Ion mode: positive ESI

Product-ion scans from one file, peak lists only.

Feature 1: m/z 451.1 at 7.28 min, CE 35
345.0: 999
391.0: 852
323.0: 461
432.9: 425
442.6: 386
407.1: 333
450.9: 316
379.9: 300
441.1: 273
324.3: 237
394.7: 225
341.0: 217
435.9: 203
430.9: 185
437.1: 164
358.9: 148
376.9: 146
409.9: 134
410.9: 133
406.0: 130
423.8: 129
376.2: 128

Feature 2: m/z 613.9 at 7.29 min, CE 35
486.4: 999
605.3: 447
358.0: 388
596.1: 368
356.1: 362
604.3: 355
485.3: 349
357.1: 328
551.7: 320
546.3: 133
355.1: 128
539.4: 123
572.4: 105
595.3: 99
428.6: 97
545.7: 97
597.1: 81
468.4: 76
541.1: 72
306.9: 66
570.7: 66
552.4: 65

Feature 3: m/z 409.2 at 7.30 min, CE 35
294.2: 999
352.0: 556
399.9: 320
391.2: 303
365.0: 216
318.9: 168
364.1: 164
392.1: 157
390.5: 134
282.0: 126
345.9: 115
351.3: 113
368.8: 106
147.1: 106
334.3: 95
281.0: 92
365.9: 86
367.1: 86
383.4: 85
344.7: 82
394.6: 76
348.9: 75

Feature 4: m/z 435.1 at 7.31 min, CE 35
307.0: 999
378.8: 32
307.9: 30
417.0: 28

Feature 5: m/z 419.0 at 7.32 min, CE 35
401.1: 999
243.0: 810
400.2: 475
418.9: 406
345.0: 402
406.8: 320
233.9: 280
409.5: 271
291.8: 260
412.3: 241
329.1: 235
291.1: 229
262.2: 216
410.3: 209
390.9: 192
373.0: 173
355.2: 172
289.0: 170
358.3: 169
375.0: 168
309.8: 163
398.7: 156

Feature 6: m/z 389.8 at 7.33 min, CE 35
329.0: 999
372.0: 394
314.9: 385
360.9: 360
371.0: 302
345.0: 296
346.0: 290
325.8: 245
389.9: 244
333.0: 231
362.1: 230
261.0: 227
315.9: 188
330.0: 158
307.1: 144
316.9: 143
378.9: 140
334.0: 129
243.0: 125
379.8: 124
297.0: 120
331.1: 118

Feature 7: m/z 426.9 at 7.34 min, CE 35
345.0: 999
298.8: 815
214.9: 803
358.9: 346
241.9: 305
240.9: 266
307.1: 245
296.9: 242
299.9: 233
409.2: 213
417.6: 210
232.8: 199
309.0: 180
353.1: 178
261.1: 165
418.4: 147
407.1: 146
316.8: 141
408.2: 132
308.1: 132
232.2: 128
364.1: 106

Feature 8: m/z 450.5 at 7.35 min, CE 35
323.1: 999
391.1: 673
322.1: 322
405.8: 313
405.1: 242
345.0: 212
431.9: 211
406.9: 168
441.1: 161
408.2: 148
377.9: 145
323.9: 140
435.3: 140
376.9: 132
439.6: 106
330.2: 94
385.4: 93
450.4: 91
341.0: 88
436.2: 83
425.4: 82
386.2: 81

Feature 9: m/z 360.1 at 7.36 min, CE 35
315.9: 999
359.7: 581
232.8: 417
342.1: 381
316.7: 345
287.9: 305
314.9: 285
300.0: 268
303.8: 237
350.8: 223
214.9: 213
332.9: 168
343.1: 167
286.1: 156
290.7: 152
331.9: 137
354.2: 136
302.0: 128
334.8: 118
318.9: 115
250.9: 113
231.9: 106

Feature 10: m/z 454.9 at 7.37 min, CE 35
269.9: 999
287.7: 177
242.8: 162
345.0: 99
326.8: 60
391.1: 57
436.1: 48
455.0: 44
445.2: 40
307.2: 39
387.2: 33
260.7: 31
395.1: 24
362.0: 24
410.2: 24
443.1: 22
437.0: 22
287.1: 21

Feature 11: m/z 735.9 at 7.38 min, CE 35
548.6: 999
717.6: 829
607.7: 423
608.9: 422
550.8: 406
718.4: 307
643.7: 283
601.5: 259
387.3: 240
662.0: 239
672.5: 231
735.9: 229
676.0: 218
661.3: 213
665.3: 208
258.0: 192
720.1: 184
590.7: 182
671.8: 181
585.3: 173
723.7: 163
388.5: 163

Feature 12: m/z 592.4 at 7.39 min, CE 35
574.3: 999
408.3: 584
321.2: 240
583.3: 234
355.2: 188
428.4: 187
234.2: 163
446.2: 156
410.2: 139
390.2: 131
521.4: 121
341.2: 88
354.5: 84
373.2: 76
411.2: 65
372.3: 63
216.1: 62
383.2: 61
393.1: 57
272.2: 54
315.2: 53
520.3: 53

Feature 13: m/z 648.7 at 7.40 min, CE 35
630.6: 999
636.5: 417
567.7: 310
583.9: 85
639.1: 84
480.3: 77
411.2: 73
631.5: 73
555.7: 65
324.2: 64
521.1: 54
556.9: 50
462.2: 49
498.1: 44
575.1: 41
296.1: 37
520.3: 36
573.7: 35
627.9: 31
584.6: 30
632.7: 29
633.9: 24

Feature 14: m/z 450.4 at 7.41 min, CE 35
323.1: 999
391.1: 347
404.9: 330
432.0: 297
377.9: 288
321.9: 231
345.0: 228
386.0: 215
450.1: 192
406.0: 160
375.9: 152
441.9: 149
360.1: 139
390.4: 133
433.1: 133
440.9: 131
422.7: 129
421.8: 128
340.3: 128
264.8: 111
376.8: 101
393.8: 99

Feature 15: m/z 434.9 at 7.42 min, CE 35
306.9: 999
378.9: 34
308.0: 26
434.8: 23
390.9: 22
425.4: 21

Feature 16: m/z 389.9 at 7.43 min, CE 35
328.9: 999
314.9: 582
389.8: 538
371.3: 457
329.9: 396
326.1: 356
354.0: 321
345.6: 312
372.0: 294
388.3: 285
381.0: 277
315.9: 229
242.9: 225
261.0: 218
307.1: 217
325.4: 216
346.8: 206
361.1: 196
332.8: 177
333.7: 166
377.7: 144
320.8: 140

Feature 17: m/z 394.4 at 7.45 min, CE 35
304.0: 999
377.2: 919
376.1: 887
333.9: 760
338.4: 735
321.9: 681
351.9: 676
350.9: 528
336.2: 497
321.1: 464
257.2: 450
349.0: 443
331.1: 440
352.9: 419
319.9: 408
384.7: 380
325.8: 376
214.9: 344
228.9: 336
286.0: 336
339.7: 324
308.1: 318

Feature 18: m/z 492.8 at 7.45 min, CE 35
363.9: 999
307.1: 737
474.2: 645
365.1: 598
429.1: 412
472.8: 325
383.0: 317
345.1: 238
363.1: 234
484.1: 198
485.0: 169
418.8: 169
418.1: 168
420.8: 154
433.4: 147
343.1: 140
303.0: 133
492.9: 132
450.1: 128
475.0: 127
483.4: 127
436.8: 117

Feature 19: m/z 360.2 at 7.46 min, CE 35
315.9: 999
359.9: 371
316.9: 325
315.0: 314
332.8: 289
342.1: 263
287.9: 249
214.8: 236
303.8: 229
300.0: 223
290.8: 206
343.1: 201
232.8: 187
304.8: 185
296.2: 177
232.1: 161
332.0: 155
230.0: 130
250.1: 129
285.0: 123
333.7: 115
174.9: 114

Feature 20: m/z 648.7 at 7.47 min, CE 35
630.6: 999
636.5: 393
567.9: 250
411.2: 97
567.3: 80
631.5: 73
520.9: 72
583.9: 71
639.3: 68
324.2: 59
557.0: 54
584.7: 50
555.6: 49
632.5: 45
498.2: 43
480.2: 40
296.1: 34
561.4: 32
462.1: 29
575.7: 28
522.0: 28
640.3: 27

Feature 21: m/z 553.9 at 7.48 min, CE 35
545.0: 999
535.9: 232
413.4: 227
471.4: 202
489.8: 198
404.3: 120
535.2: 106
426.1: 85
494.4: 78
227.1: 74
355.3: 69
496.6: 66
340.3: 63
510.2: 61
553.8: 58
448.9: 49
536.5: 47
375.8: 45
537.3: 44
483.2: 44
404.9: 43
440.4: 40

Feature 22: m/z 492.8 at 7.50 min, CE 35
306.9: 999
364.1: 644
365.0: 504
474.4: 500
475.1: 423
403.1: 415
493.0: 390
345.0: 355
472.8: 294
429.1: 293
418.7: 271
483.9: 258
449.0: 213
377.2: 203
451.1: 195
400.9: 188
452.3: 174
477.2: 173
436.9: 172
446.6: 171
476.3: 165
375.1: 162

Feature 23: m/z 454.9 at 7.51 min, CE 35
269.8: 999
287.7: 183
242.9: 98
344.9: 80
391.0: 73
445.3: 60
455.0: 55
437.2: 41
327.1: 39
346.0: 33
307.0: 31
399.1: 28
287.0: 25
410.8: 22
392.0: 20

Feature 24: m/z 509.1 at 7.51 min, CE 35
499.8: 999
381.1: 285
490.6: 236
345.1: 236
491.4: 170
444.9: 133
464.2: 133
434.9: 121
214.9: 96
359.1: 94
440.8: 86
395.1: 78
501.1: 77
296.4: 77
297.0: 75
435.9: 67
465.8: 65
494.1: 59
509.0: 56
261.0: 54
359.8: 52
418.8: 49

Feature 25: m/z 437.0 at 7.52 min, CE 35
345.0: 999
309.1: 168
436.7: 32
422.1: 29
408.9: 29
419.3: 28
416.9: 22
392.2: 20

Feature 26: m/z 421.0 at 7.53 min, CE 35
331.0: 999
307.0: 824
403.0: 333
392.7: 291
420.8: 232
347.0: 211
377.0: 199
210.0: 194
284.1: 186
364.9: 180
360.9: 177
348.8: 176
402.3: 174
411.2: 166
329.0: 134
317.0: 127
378.8: 123
271.2: 109
294.0: 107
411.9: 100
334.6: 95
404.2: 95

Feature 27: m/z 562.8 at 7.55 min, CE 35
553.7: 999
545.1: 87
544.5: 70
554.6: 59
435.0: 33
489.3: 33
498.5: 32
480.4: 32

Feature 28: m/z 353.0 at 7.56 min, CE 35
314.9: 999
296.8: 993
224.8: 925
289.0: 778
309.0: 688
227.0: 519
225.9: 452
335.2: 379
243.0: 336
352.9: 309
343.7: 287
347.3: 277
230.9: 268
311.9: 255
295.7: 241
244.8: 227
281.8: 225
262.8: 211
313.7: 203
243.9: 192
333.0: 191
215.9: 189

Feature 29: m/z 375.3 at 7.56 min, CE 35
307.0: 999
311.0: 764
223.9: 319
346.7: 199
269.9: 173
330.0: 171
242.0: 143
240.0: 142
249.0: 138
328.8: 126
282.9: 113
366.0: 88
331.1: 83
301.0: 76
264.9: 72
308.0: 62
315.0: 57
238.1: 56
316.9: 56
357.1: 56
246.9: 54
363.7: 51

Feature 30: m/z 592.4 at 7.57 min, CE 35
574.3: 999
408.3: 639
321.2: 244
428.3: 225
355.3: 219
583.6: 167
410.1: 158
234.2: 150
446.2: 145
390.4: 122
521.4: 111
373.3: 106
582.8: 102
341.1: 94
411.3: 76
372.3: 69
393.2: 61
383.3: 59
303.2: 58
337.1: 56
272.3: 55
392.2: 52

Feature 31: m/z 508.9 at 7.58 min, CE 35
500.1: 999
345.1: 454
491.2: 330
499.3: 317
444.7: 307
380.9: 277
214.9: 230
358.9: 225
464.2: 164
398.7: 161
434.8: 139
296.9: 132
445.8: 130
488.7: 125
436.0: 102
394.8: 91
418.3: 90
381.9: 88
390.8: 87
376.1: 80
466.2: 80
508.7: 78

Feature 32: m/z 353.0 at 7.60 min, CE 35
314.9: 999
309.0: 596
296.8: 592
224.9: 579
347.3: 475
289.0: 443
225.9: 348
244.7: 266
242.8: 244
226.8: 223
282.0: 222
335.0: 200
228.9: 193
243.8: 177
352.8: 156
263.1: 152
230.0: 140
215.9: 127
343.6: 122
341.5: 120
313.4: 120
219.0: 119

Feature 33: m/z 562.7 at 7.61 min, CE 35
554.1: 999
553.3: 853
545.0: 248
434.9: 135
544.3: 118
489.2: 64
490.2: 64
488.0: 51
498.5: 45
480.6: 42
501.9: 39
518.8: 31
471.5: 31
434.0: 30
452.8: 27
448.9: 27
545.6: 25
421.5: 23
517.6: 20
551.5: 20

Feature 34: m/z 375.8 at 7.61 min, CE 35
307.0: 999
311.0: 887
223.8: 265
301.1: 236
312.0: 220
270.0: 195
357.2: 161
248.9: 153
369.6: 146
357.9: 142
241.9: 125
283.0: 123
328.8: 117
315.1: 110
267.1: 103
366.2: 101
240.0: 96
307.9: 93
333.1: 90
331.0: 86
347.7: 79
363.4: 77

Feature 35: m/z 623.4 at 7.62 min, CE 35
606.5: 999
605.7: 652
344.3: 311
495.1: 290
435.0: 208
431.3: 140
307.1: 133
332.1: 128
614.2: 109
403.2: 104
263.2: 102
235.2: 93
604.9: 88
326.4: 88
350.2: 75
321.3: 57
563.4: 53
274.2: 51
257.3: 46
361.4: 45
420.3: 39
343.3: 39

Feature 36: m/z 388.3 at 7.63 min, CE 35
324.9: 999
370.1: 960
329.0: 889
261.0: 790
277.6: 754
332.9: 736
313.7: 701
360.9: 662
359.9: 617
315.0: 596
259.9: 544
258.0: 537
342.9: 525
388.3: 495
345.0: 470
378.7: 470
332.0: 464
278.8: 401
362.5: 367
302.5: 340
319.7: 339
370.9: 339

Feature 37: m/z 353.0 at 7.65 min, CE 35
314.9: 999
224.8: 923
289.0: 606
296.8: 562
308.9: 556
226.8: 374
352.9: 360
225.8: 354
276.6: 293
242.9: 282
335.2: 276
347.3: 274
343.9: 226
244.1: 225
244.8: 164
332.9: 164
228.9: 162
231.0: 157
282.2: 148
262.9: 144
218.8: 143
341.5: 143

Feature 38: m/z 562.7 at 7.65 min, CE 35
553.7: 999
545.1: 114
554.7: 60
544.2: 59
435.1: 44
489.2: 30
498.2: 28
480.6: 25
489.9: 21

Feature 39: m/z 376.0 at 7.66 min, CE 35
312.0: 999
348.9: 971
366.8: 739
369.6: 632
331.1: 608
301.0: 535
308.2: 510
316.1: 355
358.1: 351
310.9: 342
307.2: 333
249.0: 329
332.0: 313
318.2: 312
375.7: 292
315.0: 278
329.9: 277
347.8: 243
363.3: 214
246.0: 208
359.3: 205
365.8: 201

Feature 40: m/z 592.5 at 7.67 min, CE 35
574.4: 999
408.2: 604
428.2: 273
321.2: 233
355.3: 203
583.5: 179
410.2: 164
234.1: 145
390.2: 143
446.3: 142
521.3: 114
341.1: 113
582.9: 112
373.3: 87
372.2: 71
418.3: 68
315.1: 63
392.2: 60
337.2: 60
244.0: 59
216.1: 59
520.3: 58

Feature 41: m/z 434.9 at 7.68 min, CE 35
307.0: 999
308.0: 36
379.0: 32
308.9: 30
434.9: 26
416.8: 26
360.9: 21
426.0: 21
425.2: 20

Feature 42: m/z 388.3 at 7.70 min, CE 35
257.9: 999
242.8: 916
360.9: 844
260.9: 806
379.2: 799
360.0: 757
369.9: 752
329.0: 735
388.1: 721
333.0: 680
343.9: 665
342.9: 633
371.1: 627
344.9: 602
313.9: 597
259.9: 569
277.8: 525
325.0: 491
303.0: 491
315.0: 450
345.8: 364
346.8: 320

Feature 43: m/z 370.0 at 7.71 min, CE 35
363.3: 999
307.0: 939
351.9: 701
242.9: 352
314.9: 253
312.9: 202
369.7: 193
295.3: 155
325.0: 148
355.7: 138
357.5: 134
360.9: 132
327.0: 118
260.8: 113
351.1: 111
242.1: 106
313.9: 101
298.2: 100
359.7: 98
260.0: 89
355.0: 85
311.8: 84

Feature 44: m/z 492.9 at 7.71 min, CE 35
474.6: 999
307.1: 814
483.1: 582
365.1: 552
418.9: 368
492.9: 363
436.5: 292
475.5: 214
412.7: 200
364.3: 193
401.1: 188
331.5: 181
403.1: 180
490.8: 178
430.3: 170
472.7: 168
448.9: 165
376.7: 164
363.1: 152
419.8: 149
418.1: 149
422.1: 135

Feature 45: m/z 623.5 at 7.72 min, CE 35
606.5: 999
605.5: 505
344.3: 254
495.1: 206
434.9: 182
431.1: 128
307.0: 116
332.2: 115
263.0: 88
326.2: 74
403.3: 64
235.2: 64
350.2: 63
274.3: 55
361.3: 53
563.3: 48
613.8: 45
614.6: 39
343.2: 34
420.4: 33
553.5: 33
321.3: 32

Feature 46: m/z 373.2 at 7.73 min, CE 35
242.9: 999
243.9: 308
260.7: 265
355.0: 209
345.9: 165
228.9: 146
245.0: 139
245.9: 119
246.8: 113
309.0: 110
328.9: 109
364.0: 102
313.0: 101
335.1: 97
344.9: 96
314.1: 96
298.9: 79
300.0: 78
315.1: 77
267.9: 75
286.1: 74
330.0: 72

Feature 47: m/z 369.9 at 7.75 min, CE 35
307.0: 999
363.3: 779
351.8: 736
242.9: 275
369.6: 269
241.9: 154
291.4: 143
313.0: 141
300.0: 140
327.2: 133
295.2: 116
311.0: 115
128.9: 113
297.1: 100
361.0: 98
311.9: 94
325.1: 91
325.9: 88
343.3: 86
355.0: 84
281.3: 83
260.0: 81

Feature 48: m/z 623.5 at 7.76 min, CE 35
606.5: 999
605.5: 497
344.3: 267
495.0: 247
434.9: 183
431.2: 161
307.0: 118
332.2: 109
403.2: 93
263.1: 86
326.1: 81
274.3: 65
350.2: 63
604.8: 60
614.7: 58
235.2: 54
361.3: 53
563.2: 52
420.5: 48
613.9: 47
449.1: 40
321.2: 38

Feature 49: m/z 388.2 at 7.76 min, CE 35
387.9: 999
369.9: 819
360.9: 771
258.0: 684
343.1: 616
277.9: 562
260.0: 554
378.5: 526
261.0: 434
343.9: 412
333.0: 381
371.0: 373
315.0: 367
359.9: 360
324.0: 347
379.6: 324
313.8: 312
325.1: 279
331.9: 277
346.8: 275
315.9: 273
319.8: 272

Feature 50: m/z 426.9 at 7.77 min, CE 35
345.0: 999
215.0: 986
240.9: 943
298.9: 833
296.9: 391
232.7: 358
358.9: 336
299.9: 278
408.4: 272
307.1: 230
241.8: 226
309.1: 215
297.9: 201
409.3: 190
308.0: 188
352.1: 178
417.6: 172
261.1: 166
418.4: 145
367.0: 134
316.8: 131
410.1: 126

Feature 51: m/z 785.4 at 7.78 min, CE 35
710.8: 999
656.9: 625
766.5: 507
692.8: 461
657.7: 443
767.4: 372
599.9: 334
725.2: 295
773.4: 250
721.7: 231
617.4: 225
720.9: 192
714.6: 185
634.4: 183
765.1: 173
599.1: 154
768.4: 150
658.8: 146
705.1: 143
723.9: 142
635.7: 139
702.9: 135

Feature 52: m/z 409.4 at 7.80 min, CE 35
294.2: 999
392.2: 137
391.2: 108
351.8: 80
147.0: 72
276.1: 62
128.9: 45
400.2: 23
367.8: 21

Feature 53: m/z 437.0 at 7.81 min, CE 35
345.0: 999
309.0: 168
419.0: 50
362.9: 38
427.6: 26
408.3: 25
424.9: 23

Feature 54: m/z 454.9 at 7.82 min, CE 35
269.9: 999
287.8: 172
242.8: 130
345.0: 127
390.9: 74
260.7: 61
445.5: 60
326.9: 57
436.3: 56
455.0: 47
437.1: 45
307.1: 34
392.3: 30
287.0: 30
410.2: 29
393.8: 28
379.6: 25
446.1: 21
398.9: 21
386.9: 20

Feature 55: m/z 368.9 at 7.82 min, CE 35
351.9: 999
311.0: 947
201.0: 879
359.5: 854
242.8: 787
218.9: 750
351.0: 723
312.0: 643
369.0: 641
312.9: 627
324.9: 560
294.8: 519
307.1: 503
350.1: 452
341.9: 442
241.1: 439
326.1: 415
241.8: 412
258.9: 399
301.4: 388
219.9: 386
360.2: 381

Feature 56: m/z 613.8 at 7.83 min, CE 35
604.5: 999
485.6: 981
551.6: 956
486.3: 910
596.2: 654
357.1: 611
358.2: 598
356.1: 514
545.9: 341
307.0: 295
355.1: 243
595.1: 240
486.9: 236
597.1: 211
572.1: 203
437.2: 172
543.3: 157
545.0: 151
539.2: 138
550.2: 135
503.9: 127
569.9: 120

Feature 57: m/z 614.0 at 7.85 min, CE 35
486.4: 999
551.6: 461
596.3: 424
604.7: 408
485.6: 386
357.1: 320
358.1: 257
356.1: 256
605.5: 202
543.7: 184
595.3: 141
428.7: 135
597.2: 135
355.2: 118
550.0: 101
504.8: 97
544.9: 97
546.0: 78
468.3: 65
539.9: 61
552.4: 55
446.3: 52

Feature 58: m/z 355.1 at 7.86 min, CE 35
167.8: 999
284.8: 436
226.9: 351
185.6: 230
227.9: 138
354.8: 135
267.0: 129
296.8: 101
244.9: 85
181.8: 81
337.1: 73
339.2: 59
298.9: 59
338.1: 58
284.1: 50
297.9: 40
311.1: 40
331.2: 39
312.2: 38
169.0: 36
245.8: 35
149.9: 35

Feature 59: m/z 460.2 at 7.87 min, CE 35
333.0: 999
345.8: 908
442.1: 793
450.9: 686
449.2: 608
386.0: 474
400.0: 439
396.2: 388
415.1: 385
392.1: 362
459.9: 358
416.5: 310
414.3: 309
393.0: 305
398.3: 300
397.2: 299
452.0: 295
351.0: 272
440.2: 258
432.5: 254
386.9: 246
332.1: 244

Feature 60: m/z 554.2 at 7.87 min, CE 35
545.0: 999
413.4: 415
489.9: 198
536.2: 118
545.6: 116
404.3: 113
471.5: 98
355.2: 92
340.4: 87
440.0: 82
227.0: 79
325.2: 65
533.6: 43
493.3: 42
426.6: 42
449.1: 34
482.1: 26
257.0: 25
445.0: 25
535.2: 22
439.2: 21
490.7: 20
